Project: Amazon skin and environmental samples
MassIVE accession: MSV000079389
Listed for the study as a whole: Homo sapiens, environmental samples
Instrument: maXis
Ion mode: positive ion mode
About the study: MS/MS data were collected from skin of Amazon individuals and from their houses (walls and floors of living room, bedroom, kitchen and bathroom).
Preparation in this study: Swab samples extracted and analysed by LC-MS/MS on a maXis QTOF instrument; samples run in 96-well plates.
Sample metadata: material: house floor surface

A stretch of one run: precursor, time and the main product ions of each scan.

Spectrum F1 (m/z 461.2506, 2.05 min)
strong (>30%): 92.0570 181.0792 183.1002 253.1436 301.1406
medium (5-30%): 127.0767 173.0564 181.1275 224.0370 229.0851 231.1327 251.1296 253.1056 265.0981 267.1644 275.1519 277.1109 281.1530 283.0028 283.1500 284.1511 291.1575 302.1347 303.0821 303.1167 315.0554 319.1513 320.1074 330.0790 333.1381 355.0365 364.0874 403.1526 413.0764 418.0408 443.1069

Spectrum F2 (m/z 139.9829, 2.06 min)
strong (>30%): 98.9542 114.0879 116.9650 118.0501 121.9745 126.0635 127.0498 139.9804
medium (5-30%): 80.9429 81.0700 82.0287 82.0755 91.0526 93.0324 95.0489 95.0857 97.0636 97.9863 100.9884 111.0464 113.1047 115.9706 116.9188 117.9702 121.0267 121.0607 123.0770 125.0966 130.0567 134.9802

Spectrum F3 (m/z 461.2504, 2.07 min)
strong (>30%): 100.0377 181.0854 183.0982 301.1393 302.1365
medium (5-30%): 137.0589 166.0468 167.0551 184.1138 199.0427 205.0275 207.1050 213.1044 226.1129 234.0282 240.0609 241.0352 245.0737 247.0352 251.1202 265.1364 266.0706 267.1223 280.1873 297.0865 303.0095 303.0718 304.1560 305.0685 305.1327 319.0520 367.0790 368.9478 424.1521 425.0902 425.1476

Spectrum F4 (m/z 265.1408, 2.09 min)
strong (>30%): 135.0785 172.0533 180.0884 249.1449 255.1182 265.1428
medium (5-30%): 89.0608 95.0819 105.0746 109.1005 114.0879 122.0536 125.0900 129.0701 137.0964 147.1193 148.9528 151.1469 153.0790 162.9464 167.1119 173.0932 186.0860 191.0471 194.0955 200.1353 206.0936 207.0937 211.1675 217.9640 237.0213 240.9304 241.0627 242.0581 247.1728 247.2290

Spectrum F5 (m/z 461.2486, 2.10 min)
strong (>30%): 183.1007 299.1462 301.1407
medium (5-30%): 125.1056 168.0717 174.0124 181.0528 195.1022 205.0105 205.1158 225.0471 225.1127 236.1009 236.9356 240.0703 241.1434 251.0825 257.0971 260.1471 265.1450 289.1361 291.1136 293.0741 293.1762 305.7983 342.1759 347.1029 357.2053 363.1476 375.1946 379.1946 381.6569 383.0836 426.3538 442.1203 459.1565

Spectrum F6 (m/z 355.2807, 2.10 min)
strong (>30%): 183.0994 195.0644 355.2814
medium (5-30%): 99.0756 122.0646 150.9979 153.0495 154.0546 161.9835 163.1088 187.0998 193.1052 196.1006 197.0851 202.0919 209.0811 213.0001 213.0668 213.0959 215.1438 223.0771 224.0908 225.1545 229.1123 245.0707 245.1516 257.0684 274.1605 295.2358 297.1552 308.9701 317.0844 333.2001 336.0986 339.1744 353.2672

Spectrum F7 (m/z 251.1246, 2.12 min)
strong (>30%): 251.1282
medium (5-30%): 82.9785 107.0832 111.0025 118.0437 125.1012 127.1014 129.0927 141.0866 144.1063 147.0735 156.9750 161.9936 163.0505 165.0902 166.0776 168.9284 171.1059 172.0537 177.1287 179.0818 181.0501 182.0519 183.0619 183.1211 187.0753 194.0540 195.0717 205.0817 210.0106 211.0952 217.0932 233.1624 233.1957 234.0983 235.0962

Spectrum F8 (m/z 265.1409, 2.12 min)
strong (>30%): 84.0450 141.0866 147.0880 241.0498 248.0800 265.1393
medium (5-30%): 97.0284 129.0159 157.0024 159.0417 161.0587 170.0802 171.0853 180.0911 183.0350 185.0470 190.0893 191.1020 193.2434 195.0025 197.1178 205.1329 217.0697 219.0904 223.0404 229.1063 231.1359 234.0526 237.0427 242.0612 243.0396 244.1162 249.0234 249.1521 257.0779 263.2183

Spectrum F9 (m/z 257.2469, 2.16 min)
strong (>30%): 257.2451
medium (5-30%): 85.1010 98.9688 109.1004 111.0800 113.9627 119.0870 121.0651 139.1124 141.0276 145.0529 161.0410 169.1171 171.0876 176.0528 179.1026 181.0929 182.0707 191.0855 193.0886 198.0791 200.0762 202.1767 205.0105 218.1019 220.1501 221.1483 222.1575 231.0446 231.0815 237.2282 238.0783 239.1685 240.1472 248.1395 251.0541

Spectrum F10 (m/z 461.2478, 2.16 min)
strong (>30%): 125.0922 183.1008 301.1394
medium (5-30%): 165.0876 187.1161 189.1065 207.0736 220.0853 223.0949 225.0441 230.0973 241.0075 256.1353 258.0446 261.0424 263.1311 265.1084 267.1688 279.0670 280.9299 295.0786 299.1338 302.1446 303.1411 306.0799 307.1591 319.0592 319.1537 330.1696 331.1529 355.2054 379.1210 381.0628 384.1932 459.2501 459.3311

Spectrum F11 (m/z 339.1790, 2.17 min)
strong (>30%): 181.0841 183.0984 339.1768
medium (5-30%): 83.0238 143.1057 147.1096 149.0219 164.9778 165.0839 171.0902 179.0621 181.1357 182.0653 183.0538 184.1026 185.0442 197.0396 208.9919 209.1126 217.1253 235.0878 257.2483 259.1347 263.0860 263.1311 266.1290 279.0903 301.0747 305.1311 311.1088 313.2128 315.1508 319.1870 322.2060 323.1988 337.2439

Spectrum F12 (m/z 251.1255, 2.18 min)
strong (>30%): 251.1222
medium (5-30%): 111.1219 114.9666 125.0945 127.0744 139.1100 154.9936 155.0679 157.0497 164.1413 172.0694 173.0774 174.0701 186.0895 187.0046 189.1284 193.0361 196.9978 197.1150 199.1578 207.1709 209.0350 217.1429 232.0829 233.0105 234.0648 235.2341 244.1006
weak (<5%): 133.0987 180.0083

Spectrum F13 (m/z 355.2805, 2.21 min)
strong (>30%): 183.0973 223.0921 355.2821
medium (5-30%): 113.0583 137.0916 143.1147 163.0785 181.0315 181.0836 183.1321 185.1036 190.9785 193.0501 193.0870 195.0570 195.0968 197.0705 197.1207 201.0026 209.0783 213.0844 217.0728 224.0909 228.1175 232.0770 233.0744 237.1041 245.0708 259.0805 281.1501 295.0925 317.0952 327.1172 327.2216 337.0763 347.1401

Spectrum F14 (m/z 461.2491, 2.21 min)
strong (>30%): 183.0975 301.1420
medium (5-30%): 181.0841 184.1098 219.0661 223.1337 225.1188 251.1299 251.1646 252.1612 255.1215 267.1478 271.1209 279.0640 285.1376 288.0791 297.1280 299.0707 299.1064 302.1700 303.1240 305.1432 307.1419 309.0891 313.1356 315.0205 318.0198 319.0239 331.1929 347.1290 357.0815 399.1476 401.1160 423.1500 443.2373 458.1435

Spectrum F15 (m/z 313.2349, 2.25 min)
strong (>30%): 156.0747 313.2387
medium (5-30%): 110.0703 114.0943 143.0819 149.0208 153.0495 161.0638 162.0012 167.0629 171.0227 175.1420 183.0962 189.1230 195.0606 199.1466 205.0362 206.9793 207.1453 208.0619 209.0795 212.1740 222.1695 226.1041 241.0231 241.0990 246.0178 263.0700 276.1655 277.1145 280.2075 289.0685 295.1436 295.2336 311.0704 311.2177

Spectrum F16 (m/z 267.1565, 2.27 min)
strong (>30%): 267.1564
medium (5-30%): 85.0247 95.0470 98.9846 109.0958 127.1529 130.0521 133.0987 147.0662 151.1112 153.0915 161.0107 172.0954 177.0915 179.0972 196.0474 199.0399 209.1149 220.0911 221.1452 223.0057 231.1374 233.0287 248.0392 248.2333 249.1520 250.0496 251.0392 265.1435
weak (<5%): 91.0488 127.0924 169.1248 210.0825 225.1096 227.0406 242.9960

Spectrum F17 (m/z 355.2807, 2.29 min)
strong (>30%): 157.0970 158.0503 181.0803 183.0980 223.0917 263.0859 333.1310 355.2805
medium (5-30%): 147.0397 167.0679 184.0988 195.0644 195.1076 197.0814 199.0764 213.0232 213.1073 224.0728 224.1055 225.1128 226.1099 228.1053 231.0874 239.1131 241.1031 242.1971 251.0068 264.0703 273.0685 311.1578 317.2435 319.1798 333.2217 336.2005 353.1928 353.2297

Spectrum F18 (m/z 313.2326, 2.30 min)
strong (>30%): 313.2330
medium (5-30%): 91.0534 119.0870 133.0987 135.1201 144.9954 149.0215 149.0569 150.0271 151.0369 155.0605 163.0733 181.0810 183.0968 185.1578 191.0992 199.0652 209.1213 217.0375 219.0719 221.0448 234.0495 234.1043 236.0612 236.0856 242.1230 243.0519 250.1855 272.0184 272.9964 281.1399 289.0312 297.1483 297.1826 301.0540 311.1544

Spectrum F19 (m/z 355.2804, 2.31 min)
strong (>30%): 183.0991 355.2812
medium (5-30%): 87.0457 109.0651 111.0779 115.0732 116.0006 125.0656 135.0785 151.1151 153.0986 165.0917 181.0877 182.0814 182.1029 184.0989 194.0899 195.0605 195.0979 197.0766 215.9698 219.0101 226.1220 233.0227 245.1640 267.1548 271.1076 284.9930 290.1104 292.0743 297.1346 299.0533 309.0818 327.1314 329.1012 353.2663

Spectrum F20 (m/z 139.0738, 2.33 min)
strong (>30%): 81.0342 82.0107 93.0650 94.0823 95.0515 95.9231 98.9530 98.9818 111.0821 116.9650 118.9743 121.0301 124.0848 125.0345 126.0413 126.9647 139.0775

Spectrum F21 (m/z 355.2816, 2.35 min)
strong (>30%): 179.0680 181.0829 183.0982 195.0605 223.0959 355.2791
medium (5-30%): 138.0428 149.0862 152.0599 155.1075 165.0902 177.0519 183.0619 184.1016 187.0019 194.0955 195.1012 199.0540 199.0961 209.1155 215.0519 225.0728 227.0407 229.0973 230.1034 239.1532 243.0705 288.0958 289.0752 313.0603 321.2076 321.2397 328.0958 353.1364 353.1775 353.2896

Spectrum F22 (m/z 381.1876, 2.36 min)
strong (>30%): 181.0822 209.0791 223.0940 225.1075 227.1276
medium (5-30%): 165.1004 167.0654 179.0717 183.0980 191.1405 193.0876 196.0697 199.1157 209.1299 210.9710 217.0726 224.0991 225.0683 231.0694 231.1389 237.1086 239.0610 239.1225 241.0631 243.1232 245.0704 247.0790 249.0893 253.1627 285.0602 291.0830 293.0638 337.0833 363.3148 379.1714 379.3107

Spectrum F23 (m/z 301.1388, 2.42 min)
strong (>30%): 137.0617 177.1128 258.0543 265.1862 282.1400 301.1406
medium (5-30%): 115.0391 163.0150 169.0810 172.0694 181.0582 194.1537 196.0587 211.1386 214.0749 217.0229 219.1161 220.0909 221.0449 221.1336 227.1007 229.0763 240.1073 250.0441 253.0932 258.2460 263.0861 266.1454 267.1608 268.0721 276.2680 283.1313 283.1547 285.1588 293.1184 299.1414

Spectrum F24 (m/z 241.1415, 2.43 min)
strong (>30%): 121.0979 205.0851 223.1310 241.1404
medium (5-30%): 95.9757 97.0695 99.0441 107.0791 108.0854 116.9619 123.0793 125.0612 125.1012 136.9450 137.0683 137.0916 143.0843 143.1033 149.0906 155.0754 163.1114 171.0987 182.0439 183.1050 189.0902 193.1246 195.0162 195.1389 197.1374 204.9480 207.1027 207.1395 223.0594 223.0891 225.1040 233.0714

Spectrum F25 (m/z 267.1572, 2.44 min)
strong (>30%): 267.1548
medium (5-30%): 85.1017 98.9768 99.0465 101.0584 104.0662 107.0863 109.1005 119.0818 122.0668 123.1212 125.1056 127.1104 146.1059 149.1009 155.0729 161.1294 166.0905 172.1059 186.1113 187.1107 194.0900 203.0229 208.1651 209.0742 209.1147 209.1311 220.1414 221.1530 221.1839 228.2336 233.1361 240.1319 248.1259 249.1092 249.1483

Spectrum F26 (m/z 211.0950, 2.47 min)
strong (>30%): 99.0418 167.0703 211.0923
medium (5-30%): 93.0658 95.0471 95.0878 96.0810 98.9728 109.0652 109.1067 112.0824 115.0669 125.0945 137.0986 144.0562 148.0444 153.0900 157.0548 165.0885 166.0469 166.1315 167.0450 169.0009 169.0319 169.0862 169.1234 170.1178 171.0149 175.1487 178.0543 183.1454 192.0966 193.0798 193.1357 194.0540 195.0980

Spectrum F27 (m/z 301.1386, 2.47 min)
strong (>30%): 123.0484 137.0586 151.0409 169.0810 213.0823 247.1416 299.1526 299.1841 301.1417
medium (5-30%): 113.0626 124.1137 139.0398 152.0796 153.0889 155.0061 155.0358 159.1145 169.0138 170.0595 181.0878 196.0420 200.1495 214.0925 223.0624 252.0917 259.0997 261.0425 264.2095 265.1494 267.1648 267.1908 268.0686 277.0219 282.0508 284.1213 287.0307

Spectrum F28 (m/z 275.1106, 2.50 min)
strong (>30%): 247.0759 257.1461 275.1105
medium (5-30%): 85.0632 97.0989 115.0370 125.0567 125.0923 127.0745 142.0484 165.0891 167.1175 170.0877 170.9837 171.0706 175.0709 181.0528 183.0996 191.0801 196.1059 199.0877 203.1027 210.1230 216.1598 221.2016 225.0769 226.0413 237.1529 239.0856 239.1308 240.0487 245.0489 256.0812 257.0461 258.1190 267.1354

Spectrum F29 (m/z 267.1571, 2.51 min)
strong (>30%): 267.1561
medium (5-30%): 83.0456 107.0853 110.0682 112.1196 121.0646 123.0769 125.0577 127.0768 133.0988 135.0439 135.0809 138.1318 139.0538 139.0697 141.0583 145.1056 149.0936 152.0477 165.0927 182.1190 199.0540 201.0779 202.0863 208.1335 209.1202 210.1132 218.1402 219.1426 221.1070 227.0887 231.1358 233.1452 241.0601 249.1115 251.1166

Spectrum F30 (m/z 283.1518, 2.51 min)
strong (>30%): 283.1533
medium (5-30%): 90.0632 109.1026 111.0829 122.0317 125.0945 127.0096 133.0827 143.0724 161.0941 181.0127 181.0938 185.0848 186.1547 189.1312 190.9729 201.1632 203.1758 205.1216 217.0727 220.0824 222.0125 223.0902 225.1019 229.1244 231.0544 231.1360 239.0610 239.1426 247.1311 264.2029 265.1397 267.0250 267.1859 281.0967 281.1321

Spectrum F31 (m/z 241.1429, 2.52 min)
strong (>30%): 81.0682 107.0544 107.0894 119.0871 121.1045 124.0406 124.0826 125.0345 125.0990 127.1126 141.0890 144.9613 149.0999 155.1051 161.1004 163.0783 166.0751 167.1066 170.1554 174.9999 177.0943 181.0470 181.1271 189.0929 193.1246 205.1210 207.1408 213.0349 218.1637 222.0836 223.0921 223.1315 224.0930 224.1563 224.2039 234.1317

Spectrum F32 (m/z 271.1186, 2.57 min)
strong (>30%): 271.1168
medium (5-30%): 91.0526 95.0854 99.0796 109.0651 123.0466 123.1145 124.0826 134.1075 153.0888 155.1001 159.0782 161.0940 167.0114 173.0837 175.1471 181.0821 183.1425 184.0598 184.1016 188.1536 189.0885 189.1666 191.1141 192.1036 197.0675 201.1180 203.1276 212.0684 226.1074 234.1651 235.1322 236.1681 247.0196 253.1447 253.2196

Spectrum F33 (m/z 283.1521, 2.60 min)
strong (>30%): 283.1524
medium (5-30%): 83.0854 95.0877 99.0410 109.0651 111.0779 119.0870 121.0235 139.0384 149.0984 149.1275 152.0575 152.9978 165.0876 169.0486 171.1526 177.1075 177.1736 181.0822 181.1196 183.0982 204.0864 205.1317 207.1051 217.1653 223.0992 225.1060 237.1284 240.0887 247.1301 249.1991 257.0779 264.1618 265.1400 265.1829 281.1316

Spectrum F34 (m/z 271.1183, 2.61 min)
strong (>30%): 271.1182
medium (5-30%): 85.0577 85.1035 93.0661 97.0655 99.0855 101.0064 105.9199 119.0870 124.1202 133.1033 151.0809 154.0151 167.0500 167.0687 170.1243 186.0916 188.0936 195.1133 201.0560 207.1022 209.0678 209.1126 212.0712 216.1393 227.1006 228.0723 228.1134 229.0912 235.1396 250.0880 251.1675 252.0663 253.1427 254.0957 255.1347

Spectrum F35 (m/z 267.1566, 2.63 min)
strong (>30%): 267.1562
medium (5-30%): 86.0690 97.0635 97.1047 99.0435 109.0630 109.0962 113.0624 123.1189 132.0594 139.0513 147.0830 159.0752 160.9981 161.0737 161.0939 177.0914 180.1016 182.9972 183.0967 204.0791 205.0473 207.1328 224.0787 225.1066 228.1292 233.0802 237.1190 241.1895 249.1162 249.1421 249.1625 250.0281 251.1327 255.0449 265.1503

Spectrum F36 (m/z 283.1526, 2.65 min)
strong (>30%): 283.1511
medium (5-30%): 89.0588 97.0681 99.0815 101.0573 109.0663 114.0717 119.0913 123.0829 133.0855 139.0373 161.0612 163.1486 164.1183 165.0875 167.1041 172.0667 177.0926 177.1164 185.0604 187.1731 195.0160 203.0935 205.1234 207.0997 224.1026 225.1395 231.1086 241.0353 246.0581 248.2490 255.0292 261.0680 263.0783 265.1028 265.1422

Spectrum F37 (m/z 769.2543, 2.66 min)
strong (>30%): 123.0442 139.0379 185.0810 291.0866
medium (5-30%): 115.0369 124.0494 140.0401 147.0442 165.0550 169.0524 178.0691 179.0637 181.0500 186.0857 191.0662 204.0807 207.0616 215.0621 236.1436 249.0641 267.0866 271.0814 292.0868 296.1307 317.1251 318.0904 335.6539 347.1339 363.1701 410.1323 417.0701 423.1241 447.1252 499.1882 621.1394 764.2164

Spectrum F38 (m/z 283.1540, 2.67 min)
strong (>30%): 283.1508
medium (5-30%): 89.0611 99.0420 101.0244 107.0688 107.0843 114.0943 120.0174 121.0620 124.0405 125.0656 131.0334 133.0841 135.0831 139.0725 146.1107 167.0757 167.1014 170.0517 177.1145 196.1254 197.0648 207.1010 208.1048 221.0871 223.7397 225.1224 229.1198 230.0310 231.1782 243.1418 252.0884 265.1398 265.1811 267.1519 281.1370

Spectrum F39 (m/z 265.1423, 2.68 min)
strong (>30%): 95.0877 130.0511 207.0165 225.0650 249.1496 265.1407
medium (5-30%): 84.0468 93.0688 99.0469 105.0644 107.0894 123.0821 131.0539 133.1056 136.0808 139.0753 143.0876 147.0821 151.1127 153.0962 155.0457 163.1114 165.0569 167.0680 171.0928 175.0735 184.0666 188.0882 190.0509 190.0838 194.0816 196.9950 204.0864 209.1242 224.0990 247.1103

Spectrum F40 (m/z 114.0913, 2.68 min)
strong (>30%): 114.0908
medium (5-30%): 97.0636
